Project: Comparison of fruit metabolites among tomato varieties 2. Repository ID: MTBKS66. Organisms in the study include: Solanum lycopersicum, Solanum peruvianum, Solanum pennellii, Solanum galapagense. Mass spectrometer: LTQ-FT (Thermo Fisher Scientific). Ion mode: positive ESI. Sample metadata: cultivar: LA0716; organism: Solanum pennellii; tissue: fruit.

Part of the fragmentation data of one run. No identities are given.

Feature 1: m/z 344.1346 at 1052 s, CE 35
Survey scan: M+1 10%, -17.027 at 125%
119.101;23, 147.098;744, 165.030;999, 180.055;98, 182.018;89, 308.376;45, 309.105;133, 326.161;21, 327.117;26

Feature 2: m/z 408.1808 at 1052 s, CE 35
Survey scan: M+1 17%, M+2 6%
162.133;122, 262.065;320, 279.069;999, 333.178;60, 390.246;25

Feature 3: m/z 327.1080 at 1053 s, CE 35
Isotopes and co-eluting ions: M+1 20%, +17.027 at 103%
133.030;136, 152.100;54, 170.858;56, 174.970;152, 177.115;55, 220.751;64, 227.921;58, 229.142;55, 233.086;126, 251.015;999, 269.216;59, 270.311;127, 271.220;164, 283.117;164, 284.041;209, 291.061;80, 309.128;373, 310.086;72

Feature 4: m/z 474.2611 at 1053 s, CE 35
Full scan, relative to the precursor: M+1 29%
165.058;99, 222.110;999, 236.219;74, 253.192;24, 293.254;40, 310.235;24, 456.244;92, 457.242;207, 465.133;39

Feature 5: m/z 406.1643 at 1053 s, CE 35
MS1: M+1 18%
259.148;999, 277.131;21, 285.046;21, 388.137;60

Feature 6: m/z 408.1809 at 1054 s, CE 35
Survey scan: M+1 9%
159.205;20, 162.088;128, 176.081;26, 262.127;280, 279.080;999, 333.264;78, 390.239;35

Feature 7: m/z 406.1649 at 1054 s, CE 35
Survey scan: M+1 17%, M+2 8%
259.114;999, 276.992;21, 388.215;69

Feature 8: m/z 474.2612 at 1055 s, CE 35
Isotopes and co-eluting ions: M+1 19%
165.154;77, 221.225;20, 222.142;999, 236.134;70, 253.192;22, 293.208;37, 310.348;25, 456.429;97, 457.399;188, 465.305;38

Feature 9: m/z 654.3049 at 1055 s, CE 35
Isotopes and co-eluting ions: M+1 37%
222.099;999, 293.286;49, 310.251;27, 326.951;112, 384.205;43, 398.303;111, 402.229;629, 415.480;74, 416.258;293, 433.219;508, 472.492;45, 473.375;58, 474.324;61, 490.234;76, 500.230;85, 619.380;31, 636.355;990, 637.305;674

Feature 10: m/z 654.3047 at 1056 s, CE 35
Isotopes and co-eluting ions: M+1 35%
222.156;881, 293.117;69, 327.118;96, 384.193;68, 398.252;92, 402.213;914, 415.252;50, 416.303;272, 433.201;599, 472.365;48, 473.251;62, 474.323;70, 490.269;82, 500.416;86, 619.452;38, 636.287;999, 637.325;713, 638.341;32

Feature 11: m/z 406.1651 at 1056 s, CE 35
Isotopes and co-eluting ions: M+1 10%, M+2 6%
259.126;999, 277.015;35, 285.123;20, 313.089;22, 388.220;74

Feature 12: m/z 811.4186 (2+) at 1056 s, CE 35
666.421;129, 679.868;103, 680.520;492, 723.007;130, 727.804;40, 728.518;45, 736.454;201, 737.159;999, 788.319;152, 788.933;77, 793.579;69, 794.468;52, 1065.454;35, 1066.493;61, 1164.460;78, 1165.476;146, 1166.490;76, 1222.511;75

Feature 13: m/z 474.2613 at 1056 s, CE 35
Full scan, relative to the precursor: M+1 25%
165.079;87, 222.150;999, 236.209;79, 253.141;24, 293.292;44, 310.325;33, 456.245;91, 457.269;245, 465.287;22

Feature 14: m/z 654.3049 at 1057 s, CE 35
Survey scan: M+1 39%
222.103;383, 285.106;21, 293.302;21, 309.174;23, 327.142;72, 384.244;88, 398.253;29, 402.189;999, 416.206;126, 433.194;215, 473.212;44, 474.263;25, 490.413;39, 500.354;37, 545.295;21, 636.303;488, 637.251;388, 638.353;22

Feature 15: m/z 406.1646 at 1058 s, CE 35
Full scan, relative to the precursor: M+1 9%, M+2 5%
259.154;999, 277.090;49, 388.219;104

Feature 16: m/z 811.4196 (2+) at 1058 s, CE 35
666.165;126, 666.979;56, 679.800;119, 680.496;556, 722.812;145, 723.469;52, 728.178;77, 736.795;999, 737.454;290, 788.294;172, 789.053;94, 793.675;101, 1065.476;40, 1066.450;71, 1164.475;84, 1165.510;198, 1166.496;57, 1222.592;95

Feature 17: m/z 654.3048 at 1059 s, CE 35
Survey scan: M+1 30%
222.222;101, 327.170;38, 384.255;91, 402.189;999, 416.163;28, 433.318;60, 473.320;52, 474.336;24, 500.389;22, 636.270;275, 637.255;235

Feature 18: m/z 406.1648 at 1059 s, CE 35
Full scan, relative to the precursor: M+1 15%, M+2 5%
259.116;999, 277.079;56, 388.137;106

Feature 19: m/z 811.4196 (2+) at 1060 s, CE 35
666.583;120, 680.356;590, 722.813;131, 723.585;41, 727.935;42, 728.684;37, 736.820;999, 737.567;262, 788.328;140, 789.096;74, 793.492;102, 794.361;41, 1066.473;71, 1164.492;64, 1165.544;207, 1166.539;61, 1221.385;39, 1222.528;81

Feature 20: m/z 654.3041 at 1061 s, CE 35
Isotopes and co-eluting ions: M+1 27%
222.175;52, 327.126;48, 384.279;69, 402.153;999, 473.293;44, 474.356;29, 636.332;239, 637.314;183

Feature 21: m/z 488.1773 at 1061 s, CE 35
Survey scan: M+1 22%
144.079;164, 270.202;193, 287.989;640, 306.036;999, 470.187;125

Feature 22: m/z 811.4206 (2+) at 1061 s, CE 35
666.209;138, 666.987;44, 680.219;519, 680.975;147, 722.785;105, 723.516;42, 727.843;41, 736.777;999, 737.479;335, 788.523;217, 793.271;47, 794.063;79, 801.991;41, 1066.477;69, 1164.513;82, 1165.485;172, 1166.528;53, 1222.450;87

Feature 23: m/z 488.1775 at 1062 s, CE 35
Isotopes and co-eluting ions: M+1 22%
144.171;124, 162.027;27, 234.139;24, 270.152;208, 287.993;674, 306.032;999, 470.108;113

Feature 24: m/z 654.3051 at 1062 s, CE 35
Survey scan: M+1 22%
222.152;79, 327.263;27, 384.237;129, 402.226;999, 403.136;25, 433.294;32, 473.167;65, 474.381;60, 500.368;25, 636.332;360, 637.353;205

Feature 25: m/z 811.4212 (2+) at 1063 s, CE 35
666.365;135, 679.826;80, 680.437;462, 681.415;39, 723.016;112, 728.177;59, 736.938;999, 737.933;58, 788.336;150, 788.946;64, 793.633;121, 802.069;46, 1065.463;54, 1066.471;69, 1164.448;76, 1165.480;157, 1166.498;62, 1222.458;55

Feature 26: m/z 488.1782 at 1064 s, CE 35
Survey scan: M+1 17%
144.155;142, 162.094;22, 234.098;22, 246.120;20, 270.135;206, 288.043;659, 306.087;999, 470.151;115

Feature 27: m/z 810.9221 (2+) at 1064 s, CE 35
456.230;57, 666.011;266, 679.742;545, 680.481;396, 722.638;238, 728.006;87, 736.301;999, 736.977;947, 788.043;281, 788.968;69, 793.156;134, 994.401;57, 1065.404;127, 1066.507;70, 1164.510;356, 1165.508;165, 1221.479;113, 1222.529;67

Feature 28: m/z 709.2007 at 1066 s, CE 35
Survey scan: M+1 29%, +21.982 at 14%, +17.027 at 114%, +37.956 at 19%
293.340;27, 323.133;37, 325.134;31, 343.126;36, 355.310;32, 399.989;22, 404.433;34, 407.122;108, 470.190;25, 470.876;20, 517.124;808, 529.481;23, 545.510;33, 553.746;45, 595.718;24, 603.453;23, 609.873;37, 691.208;999

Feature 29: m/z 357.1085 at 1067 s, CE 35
145.140;33, 163.055;999, 164.098;504, 165.061;687

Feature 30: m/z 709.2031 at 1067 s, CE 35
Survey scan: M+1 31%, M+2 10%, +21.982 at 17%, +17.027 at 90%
283.144;33, 308.981;25, 325.295;40, 343.213;22, 407.178;112, 517.070;999, 538.815;24, 547.409;44, 552.733;22, 603.427;59, 636.214;21, 640.232;33, 645.681;21, 690.811;306, 691.436;485

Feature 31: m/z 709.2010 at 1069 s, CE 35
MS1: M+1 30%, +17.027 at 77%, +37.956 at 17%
233.083;23, 325.084;32, 407.249;52, 516.557;106, 517.162;999, 603.048;36, 624.232;27, 626.917;34, 690.575;115, 691.274;396

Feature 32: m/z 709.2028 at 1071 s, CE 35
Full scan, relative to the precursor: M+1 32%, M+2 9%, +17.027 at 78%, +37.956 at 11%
233.052;34, 325.312;23, 342.973;26, 407.139;94, 499.165;51, 517.173;999, 544.973;21, 673.036;21, 690.497;87, 691.261;368, 692.150;29

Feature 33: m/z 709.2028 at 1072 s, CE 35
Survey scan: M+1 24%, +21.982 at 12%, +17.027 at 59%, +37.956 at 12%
407.105;143, 499.443;24, 517.111;999, 634.539;21, 671.578;26, 690.584;81, 691.231;384, 700.215;35

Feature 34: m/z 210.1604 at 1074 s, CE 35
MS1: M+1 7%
95.155;771, 112.147;405, 192.093;999

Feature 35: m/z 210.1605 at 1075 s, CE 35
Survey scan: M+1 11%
95.117;719, 112.137;437, 192.143;999

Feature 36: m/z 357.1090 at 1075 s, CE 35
145.093;40, 146.186;23, 163.065;999, 164.111;504, 165.097;643

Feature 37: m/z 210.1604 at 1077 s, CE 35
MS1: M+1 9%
95.087;731, 112.205;396, 192.118;999

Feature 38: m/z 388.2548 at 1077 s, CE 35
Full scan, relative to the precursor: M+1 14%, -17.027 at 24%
371.238;999

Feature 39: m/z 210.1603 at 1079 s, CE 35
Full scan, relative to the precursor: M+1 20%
95.119;755, 112.186;405, 192.149;999

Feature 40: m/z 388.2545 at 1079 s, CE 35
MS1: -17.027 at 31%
371.155;999

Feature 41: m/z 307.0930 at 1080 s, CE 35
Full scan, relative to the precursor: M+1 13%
114.153;63, 115.158;31, 174.093;33, 177.074;45, 192.083;121, 247.208;51, 248.196;26, 260.990;197, 289.010;999, 290.175;375

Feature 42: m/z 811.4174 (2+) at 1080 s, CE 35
666.354;116, 679.845;70, 680.468;345, 681.347;35, 722.494;45, 723.138;98, 727.958;36, 736.928;999, 737.891;67, 788.513;161, 793.423;45, 794.029;72, 995.484;36, 1066.428;55, 1164.537;69, 1165.501;137, 1166.420;60, 1222.539;67

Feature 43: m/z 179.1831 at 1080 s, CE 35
75.095;41, 81.071;97, 117.051;20, 146.955;76, 151.153;35, 155.066;999

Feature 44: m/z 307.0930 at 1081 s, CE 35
114.141;25, 174.100;29, 177.119;20, 192.181;112, 247.165;22, 261.099;173, 289.084;999, 290.280;169

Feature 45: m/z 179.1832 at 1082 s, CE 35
95.127;70, 132.933;47, 137.177;106, 151.904;24, 155.182;999, 161.090;218, 173.958;22

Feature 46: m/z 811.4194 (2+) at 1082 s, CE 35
666.403;77, 680.400;480, 681.499;34, 722.896;114, 728.487;33, 736.959;999, 788.341;134, 789.063;70, 793.709;59, 802.078;39, 995.469;29, 1065.382;35, 1066.556;59, 1164.449;70, 1165.515;158, 1166.572;54, 1221.432;37, 1222.432;49

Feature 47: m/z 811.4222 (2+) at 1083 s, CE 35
666.260;102, 666.967;57, 679.843;99, 680.512;548, 723.069;150, 728.006;72, 736.452;186, 737.057;999, 788.405;175, 789.133;81, 793.588;105, 995.360;53, 1066.525;88, 1164.479;75, 1165.512;177, 1166.600;69, 1221.849;47, 1222.544;63

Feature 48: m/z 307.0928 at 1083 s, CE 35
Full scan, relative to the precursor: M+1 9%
174.029;34, 192.070;119, 261.008;214, 289.052;999, 290.241;97

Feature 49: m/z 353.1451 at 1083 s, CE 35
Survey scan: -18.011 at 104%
222.257;27, 237.190;29, 255.184;29, 264.703;40, 270.215;35, 279.283;999, 296.766;25, 307.672;167, 308.326;98, 309.263;41, 317.250;36, 321.000;25, 325.129;56, 331.236;30, 333.054;41, 335.324;464, 336.308;290, 343.977;120

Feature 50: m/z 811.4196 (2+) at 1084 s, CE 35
666.235;121, 680.258;619, 681.053;134, 722.775;164, 723.516;72, 736.740;999, 737.485;342, 788.339;174, 788.990;106, 793.632;104, 1036.882;90, 1037.615;70, 1042.940;217, 1066.484;69, 1164.588;100, 1165.476;202, 1166.503;70, 1222.550;96

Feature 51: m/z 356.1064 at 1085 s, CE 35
136.016;32, 145.146;42, 163.009;968, 164.129;999, 181.079;83, 184.217;23, 226.025;22, 257.714;97, 266.168;216, 274.299;124, 281.323;146, 282.142;85, 293.158;27, 300.224;39, 310.861;44, 338.199;139, 339.349;35, 346.682;24

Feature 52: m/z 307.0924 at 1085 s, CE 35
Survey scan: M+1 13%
174.091;30, 192.103;127, 260.975;198, 289.021;999, 290.206;130

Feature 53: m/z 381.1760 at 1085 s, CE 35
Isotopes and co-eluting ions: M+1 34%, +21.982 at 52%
307.291;29, 311.995;317, 312.979;999, 363.098;55

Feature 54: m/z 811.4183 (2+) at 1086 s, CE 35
666.229;124, 680.238;494, 680.989;172, 722.948;166, 727.954;64, 736.770;999, 737.458;261, 778.182;140, 788.336;106, 789.123;87, 794.278;72, 799.453;114, 1037.138;207, 1042.523;61, 1043.385;186, 1164.576;75, 1165.512;171, 1222.543;80

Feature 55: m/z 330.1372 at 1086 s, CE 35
122.109;194, 131.157;21, 191.127;42, 209.096;999, 312.889;52

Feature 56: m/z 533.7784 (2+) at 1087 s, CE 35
353.215;281, 371.358;202, 372.434;310, 392.239;273, 404.097;253, 437.489;238, 443.828;460, 452.849;995, 489.536;222, 497.374;528, 498.200;427, 513.322;239, 515.276;999, 516.313;610, 517.451;550, 520.134;249, 524.623;235, 701.871;488

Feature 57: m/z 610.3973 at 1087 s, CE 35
195.081;157, 196.183;75, 236.225;66, 365.317;65, 366.293;147, 368.086;79, 369.230;97, 397.190;448, 398.244;999, 399.270;37, 435.300;41, 436.199;57, 437.200;151, 448.178;457, 449.190;929, 578.292;348, 592.262;219, 593.251;41

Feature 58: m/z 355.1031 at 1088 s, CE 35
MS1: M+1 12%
145.132;34, 163.054;999

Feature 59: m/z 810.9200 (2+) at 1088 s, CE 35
666.063;190, 679.886;535, 680.511;444, 722.562;200, 727.707;92, 736.309;999, 737.076;955, 787.851;184, 788.576;177, 793.470;137, 994.403;93, 1036.613;78, 1037.522;71, 1042.735;170, 1065.400;146, 1164.496;272, 1165.461;163, 1221.559;160

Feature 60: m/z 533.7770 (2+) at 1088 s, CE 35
312.114;269, 372.020;376, 388.233;305, 402.378;387, 404.155;250, 443.357;288, 452.954;999, 464.431;259, 466.846;341, 477.309;251, 489.641;869, 497.745;543, 515.207;583, 516.187;851, 516.926;416, 520.644;310, 637.670;348, 685.934;319

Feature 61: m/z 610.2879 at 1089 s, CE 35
195.015;139, 196.141;44, 365.258;85, 366.287;90, 368.341;78, 369.283;98, 381.326;24, 397.205;486, 398.237;983, 414.249;27, 435.165;32, 436.123;83, 437.127;164, 448.203;461, 449.202;999, 578.248;434, 592.241;289, 593.249;40

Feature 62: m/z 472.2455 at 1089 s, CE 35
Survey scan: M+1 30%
206.212;20, 383.189;320, 384.170;131, 397.175;144, 401.153;213, 454.282;643, 455.234;999, 456.267;73

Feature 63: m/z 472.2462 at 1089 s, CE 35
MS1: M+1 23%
206.121;30, 383.208;342, 384.217;166, 397.225;155, 401.222;185, 454.246;617, 455.203;999, 456.269;84

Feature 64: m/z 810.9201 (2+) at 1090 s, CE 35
666.021;165, 680.035;528, 680.918;56, 722.515;115, 736.554;999, 737.469;65, 787.758;64, 788.630;91, 793.537;116, 801.574;44, 994.331;50, 1042.629;42, 1065.406;69, 1066.475;52, 1164.506;187, 1165.476;96, 1221.484;77, 1222.549;47

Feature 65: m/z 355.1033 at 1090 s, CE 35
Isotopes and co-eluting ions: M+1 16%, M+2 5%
145.041;42, 163.069;999

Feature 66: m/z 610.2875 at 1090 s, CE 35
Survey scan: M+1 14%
195.088;126, 196.181;68, 236.250;64, 365.253;66, 366.367;96, 368.207;49, 369.322;89, 397.205;409, 398.250;939, 435.315;41, 436.170;62, 437.163;122, 448.206;441, 449.296;999, 574.212;48, 578.263;354, 592.235;284, 593.269;58

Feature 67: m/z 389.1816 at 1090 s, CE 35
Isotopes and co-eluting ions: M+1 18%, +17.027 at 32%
227.138;222, 229.192;133, 261.322;104, 283.696;77, 284.988;140, 325.737;106, 327.384;128, 329.312;103, 333.104;71, 342.732;112, 343.350;82, 344.414;75, 345.224;155, 350.942;115, 353.420;175, 371.092;999, 372.226;356, 380.066;469

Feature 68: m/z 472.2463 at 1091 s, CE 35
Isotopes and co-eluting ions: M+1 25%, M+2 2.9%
206.219;33, 383.209;365, 384.190;180, 397.193;143, 401.241;203, 454.261;671, 455.269;999, 456.256;70

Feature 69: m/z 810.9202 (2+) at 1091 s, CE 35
665.828;111, 666.530;105, 680.040;517, 680.920;58, 722.652;154, 727.753;34, 736.567;999, 737.377;121, 788.083;232, 788.905;41, 793.105;70, 994.391;51, 1065.398;84, 1066.545;41, 1164.507;185, 1165.450;87, 1221.526;74, 1222.512;47

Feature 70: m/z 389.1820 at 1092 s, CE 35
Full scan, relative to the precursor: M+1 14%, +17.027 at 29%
209.174;135, 227.131;437, 300.866;208, 301.960;145, 305.709;97, 308.176;435, 327.311;239, 335.829;174, 343.241;151, 345.350;120, 353.012;282, 353.701;122, 361.348;165, 371.173;999, 372.283;636, 374.990;278, 379.755;345, 380.689;322

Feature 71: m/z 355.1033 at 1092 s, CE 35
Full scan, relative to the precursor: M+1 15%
145.112;37, 163.030;999

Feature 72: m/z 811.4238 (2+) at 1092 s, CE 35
666.167;125, 666.919;43, 680.232;512, 680.994;157, 722.849;134, 723.525;41, 736.781;999, 737.467;349, 788.539;273, 793.668;118, 802.232;48, 1065.463;43, 1066.561;86, 1164.453;91, 1165.537;192, 1166.515;49, 1221.597;47, 1222.592;72

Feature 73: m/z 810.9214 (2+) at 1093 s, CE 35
308.141;29, 666.040;140, 680.053;514, 681.009;54, 722.628;100, 727.749;61, 736.522;999, 737.391;95, 787.805;116, 788.627;92, 793.106;78, 994.570;42, 1065.468;80, 1066.486;36, 1164.514;202, 1165.471;104, 1221.565;81, 1222.604;41

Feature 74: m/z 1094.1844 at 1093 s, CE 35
1064.553;538, 1069.147;848, 1073.012;620, 1075.040;999, 1076.597;790, 1078.452;594
